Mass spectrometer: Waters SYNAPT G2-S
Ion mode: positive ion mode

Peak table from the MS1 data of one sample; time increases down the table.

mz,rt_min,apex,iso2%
151.922,1.51,6.7e2,-
208.944,1.51,5.3e2,-
100.958,1.51,3.2e2,-
279.094,1.57,2.4e3,-
196.133,1.57,1.7e3,-
137.988,1.57,1.5e3,-
190.933,1.57,1.2e3,-
413.265,1.57,9.7e2,-
130.967,1.57,7.9e2,-
215.102,1.57,7.7e2,-
139.988,1.57,6.4e2,-
136.049,1.57,5.4e2,-
209.043,1.65,1.4e3,-
169.061,1.71,1.4e3,-
182.045,1.79,2.2e3,-
357.078,1.79,1.9e3,-
162.022,1.79,1.3e3,-
370.113,1.85,2.4e3,-
226.070,1.85,2.3e3,-
126.055,1.85,2.1e3,-
122.060,1.85,2.1e3,-
415.120,1.85,1.9e3,-
305.085,1.85,1.7e3,-
162.092,1.85,1.7e3,-
183.065,1.93,2.5e3,-
239.140,1.93,2.4e3,-
208.133,1.93,2.0e3,-
410.144,1.93,1.8e3,-
307.166,1.93,1.8e3,-
417.136,1.93,1.6e3,-
285.093,1.93,1.6e3,-
304.118,1.99,2.8e3,-
150.056,1.99,2.8e3,-
297.093,1.99,2.7e3,-
267.084,1.99,2.7e3,-
249.124,1.99,2.7e3,-
246.076,1.99,2.7e3,-
299.110,1.99,2.5e3,-
427.121,1.99,2.5e3,-
264.123,1.99,2.4e3,-
